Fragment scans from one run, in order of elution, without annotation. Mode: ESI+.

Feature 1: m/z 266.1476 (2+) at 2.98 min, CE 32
strong (>30%): 84.0445 86.0966 130.0500 147.0764 255.1086 272.1356
medium (5-30%): 70.0649 88.0402 101.0704 102.0549 110.0710 112.0862 138.0667 195.0773 212.1090 213.0859 256.1115 260.1613 273.1367 357.2215 385.2197 402.2481

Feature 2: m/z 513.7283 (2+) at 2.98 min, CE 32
strong (>30%): 84.0808 110.0729 129.1023 491.7335 492.2359
medium (5-30%): 84.0443 128.0714 155.0821 173.0926 218.1500 221.1011 240.1350 249.0976 256.1276 257.1147 267.1038 284.1227 438.6963 447.2125 456.2114 482.7273 483.2209

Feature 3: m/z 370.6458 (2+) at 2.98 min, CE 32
strong (>30%): 84.0445 110.0715
medium (5-30%): 101.0710 102.0552 129.0663 167.0816 195.0767 213.0872 221.1037 225.0983 241.0819 242.0955 243.1086 249.0982 267.1084 344.1214 353.1265 354.1410 372.1500 378.1420 465.1735 483.1837

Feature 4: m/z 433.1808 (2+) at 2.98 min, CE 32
strong (>30%): 86.0965 591.7833
medium (5-30%): 70.0651 84.0443 84.0806 110.0716 116.0709 129.0659 130.0502 133.0614 158.0931 171.0763 173.0919 175.1198 187.0724 217.0821 304.1629 470.2411 534.2603 592.2863 592.7841 621.2832

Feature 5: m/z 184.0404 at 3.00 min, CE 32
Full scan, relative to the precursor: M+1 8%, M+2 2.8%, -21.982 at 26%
strong (>30%): 184.0406
medium (5-30%): 83.1004 105.9362 148.0410 152.0719 166.0518 169.0492

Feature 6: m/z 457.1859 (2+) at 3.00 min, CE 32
strong (>30%): 72.0809
medium (5-30%): 110.0716 169.0978 187.1086 215.1023 253.0933 399.1614 457.1815 699.2720 814.3077
weak (<5%): 84.0449 147.0758 159.0767 164.0809 187.0721 262.1029 434.6912 514.1826 553.2163 628.2296 668.2150 700.2802

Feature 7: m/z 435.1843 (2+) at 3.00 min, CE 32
strong (>30%): 435.1823
medium (5-30%): 72.0805 84.0447 84.0811 102.0553 124.0387 129.1025 141.0659 159.0767 187.0715 324.1610 550.2531 568.2574 683.2999
weak (<5%): 110.0707 134.0439 239.1497 240.1336 279.1403 342.1480 377.6661 426.6661

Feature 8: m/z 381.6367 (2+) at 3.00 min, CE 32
strong (>30%): 110.0714 381.6351
medium (5-30%): 84.0442 86.0969 101.0711 102.0556 156.0762 156.1030 202.1076 221.1041 225.0996 241.0835 243.1104 249.0999 302.7716 359.6391 369.1429 635.2359 740.2816 741.2723
weak (<5%): 84.0809 554.2485

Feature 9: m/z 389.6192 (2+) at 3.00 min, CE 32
strong (>30%): 110.0714 129.1023 323.1008 337.0977 346.1028 389.6149
medium (5-30%): 72.0808 74.0600 84.0446 84.0808 101.0702 116.0706 161.0917 189.0875 221.1019 337.5999 373.1727 374.6128 380.6151 381.1055 407.0900 490.2598

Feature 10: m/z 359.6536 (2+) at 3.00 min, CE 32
strong (>30%): 70.0653 84.0445 88.0394 140.0345 175.1192 285.6106 304.1617 329.1458 415.1944 433.2036
medium (5-30%): 74.0603 102.0550 112.0877 114.0544 116.0703 157.0610 158.0925 241.0781 306.1410 307.6257 329.6477 459.1888

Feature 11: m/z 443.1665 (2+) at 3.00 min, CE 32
strong (>30%): 376.6485 443.1666
medium (5-30%): 84.0443 84.0809 102.0547 110.0714 129.1019 141.0659 159.0767 226.1023 226.5982 283.6158 284.1091 321.1134 350.1346 367.6465 377.1459 385.6536 386.1541 434.1625 434.6587
weak (<5%): 368.1363

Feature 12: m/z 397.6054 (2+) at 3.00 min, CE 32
strong (>30%): 84.0445 110.0717 322.5730 331.0876 345.0836
medium (5-30%): 70.0656 101.0715 102.0546 106.0498 129.1028 164.0458 195.0780 207.0889 221.1030 254.1252 293.0339 312.0278 313.5683 331.5875 354.0893 388.1418 423.0570

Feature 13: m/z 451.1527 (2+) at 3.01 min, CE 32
strong (>30%): 84.0812 141.0659 159.0760 384.6380 433.3164 451.1485
medium (5-30%): 84.0446 102.0546 110.0714 112.1121 129.1024 129.1387 134.0442 187.0720 199.1084 358.1169 385.1324 393.6355 433.1473 433.6328 442.1421 442.6443

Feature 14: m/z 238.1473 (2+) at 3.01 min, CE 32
strong (>30%): 74.0600 86.0963 129.1025 224.0642
medium (5-30%): 56.0501 73.0469 84.0443 84.0804 84.9592 107.0501 144.7527 193.0188 193.9669 205.9652 208.0712 223.9760 224.9662 225.0471 230.1507 302.7701 344.1930 374.2376

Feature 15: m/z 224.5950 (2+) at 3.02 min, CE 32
strong (>30%): 227.0415
medium (5-30%): 207.0323 208.0329 209.0267 210.0108 228.0229 229.0028
weak (<5%): 136.0746 170.0757 211.0031

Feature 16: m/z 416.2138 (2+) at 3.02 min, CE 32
strong (>30%): 84.0809 129.1024 416.2137
medium (5-30%): 106.0498 145.0607 163.0705 187.1081 216.1340 222.1222 240.1347 291.1655 337.1504 355.1606 378.2012 407.2153 407.7041 592.2914
weak (<5%): 72.0807 223.1071 426.2383 454.2314 477.2750

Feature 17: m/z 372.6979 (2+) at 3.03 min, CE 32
strong (>30%): 84.0807 129.1023 372.6982
medium (5-30%): 72.0806 84.0437 110.0715 187.1082 204.1348 216.1342 222.1228 240.1337 291.1653 355.1600
weak (<5%): 60.0446 102.0542 130.1058 139.0864 159.1126 198.1254 272.1279 337.1488 505.2426

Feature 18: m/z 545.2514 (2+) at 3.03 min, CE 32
strong (>30%): 110.0718 536.2469 536.7402 545.2508
medium (5-30%): 83.0604 84.0446 84.0809 101.0711 129.1021 136.0751 154.0979 155.0814 172.1076 182.0931 183.0764 195.0860 200.1029 276.1556 311.1363 462.7160 470.2345 537.2426

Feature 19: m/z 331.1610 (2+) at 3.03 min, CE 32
strong (>30%): 72.0809 84.0445 86.0963 102.0550 129.1022 130.0508 143.1180 183.1130 397.1823 491.2444
medium (5-30%): 70.0654 84.0813 112.0877 148.0609 157.1090 171.1138 171.1501 199.1454 258.1096 367.2110 468.2474 496.2497

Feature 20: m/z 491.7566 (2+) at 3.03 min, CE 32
strong (>30%): 110.0715 129.1025 491.7582
medium (5-30%): 84.0444 84.0809 86.0965 87.0554 132.0770 155.0939 212.0944 226.0806 229.1184 243.1077 246.1452 249.0978 266.1245 370.7067 380.1673 426.2104 426.7051 483.2463 483.7467

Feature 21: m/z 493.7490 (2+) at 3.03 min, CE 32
strong (>30%): 110.0714 493.7491
medium (5-30%): 84.0445 84.0808 102.0549 129.1022 195.0854 290.1607 308.1710 377.1964 432.2217 441.2296 484.7428 485.2402
weak (<5%): 74.0602 101.0712 167.0923 207.0971 216.1350 395.2039 432.7208 634.3359

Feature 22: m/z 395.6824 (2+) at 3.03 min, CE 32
strong (>30%): 72.0808 84.0444 84.0807 129.1022 240.1360 262.1401 337.1483 355.1601 373.1749
medium (5-30%): 88.0389 101.0710 102.0552 110.0712 134.0448 181.0602 199.0708 222.1211 227.0655 239.1499 372.1885 383.1588 390.1997

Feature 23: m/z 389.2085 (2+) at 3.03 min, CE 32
strong (>30%): 70.0286 72.0808 74.0598 84.0446 84.0807 102.0539 110.0713 116.0708 129.1017 161.0921 259.0836 490.2610 589.3341
medium (5-30%): 62.3648 70.0657 83.3540 87.0553 143.0831 189.0865 275.1676 340.6428 380.1687

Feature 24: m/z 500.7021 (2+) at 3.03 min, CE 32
strong (>30%): 72.0809 110.0718 112.0873 187.1088 371.2007 472.2496
medium (5-30%): 70.0654 84.0444 84.0810 86.0961 115.0875 129.1030 156.0771 169.0978 215.1037 239.1521 244.0800 253.0945 256.1749 357.2271 372.2034 473.2552

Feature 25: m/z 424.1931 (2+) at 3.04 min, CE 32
strong (>30%): 72.0808 84.0446 102.0552 129.1024 141.0659 159.0764 187.0713 262.1407 661.3162
medium (5-30%): 84.0807 96.0448 101.0715 124.0400 134.0459 226.1177 239.1515 240.1345 272.1235 355.1643 372.1868 373.1749 390.2004

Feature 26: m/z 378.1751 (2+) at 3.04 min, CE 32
strong (>30%): 70.0653 110.0716 116.0713
medium (5-30%): 84.0447 84.0808 87.0554 88.0393 98.0243 112.0891 113.0716 129.1027 141.0664 196.0630 226.1281 231.0960 255.1110 321.1440 339.6298 348.1419 378.1784 386.2155 501.2403

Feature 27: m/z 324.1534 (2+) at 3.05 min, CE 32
strong (>30%): 187.1079 433.2043
medium (5-30%): 70.0652 72.0809 84.0444 88.0394 102.0550 112.0870 127.0867 130.0500 142.0866 148.0607 157.1087 169.0971 188.1107 215.1029 239.1504 241.1305 259.0934 415.1930 416.1796 434.2075

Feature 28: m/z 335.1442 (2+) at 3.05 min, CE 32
strong (>30%): 187.1079 335.1458 532.2722 647.3007
medium (5-30%): 70.0652 72.0809 84.0445 112.0870 115.0866 215.1032 239.1500 241.1293 256.1788 259.0928 274.1863 287.1338 371.2036 403.2295 416.1776 518.2526 533.2750 648.3007

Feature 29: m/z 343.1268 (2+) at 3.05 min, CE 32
strong (>30%): 205.0790 214.0845 269.6003 278.6058 334.1216 343.1269
medium (5-30%): 70.0653 72.0808 84.0445 165.5763 184.0687 185.1037 205.5777 214.5855 223.0898 253.0493 255.6024 325.1164 325.6118 334.6191 367.1295 409.1503

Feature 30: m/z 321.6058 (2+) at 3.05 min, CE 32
strong (>30%): 70.0652 84.0442 102.0555 116.0704 206.0622 299.0948 313.0936 321.6053
medium (5-30%): 72.0809 130.0509 141.0655 159.0767 183.1132 187.0725 228.5740 234.5738 257.5798 284.0932 299.5978 304.0875 377.1163 456.1389

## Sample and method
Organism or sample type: Homo sapiens
Instrument: Thermo Q Exactive HF-X Orbitrap
Birth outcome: Live birth
Material: seminal plasma
Clinical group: normal semen quality
Sample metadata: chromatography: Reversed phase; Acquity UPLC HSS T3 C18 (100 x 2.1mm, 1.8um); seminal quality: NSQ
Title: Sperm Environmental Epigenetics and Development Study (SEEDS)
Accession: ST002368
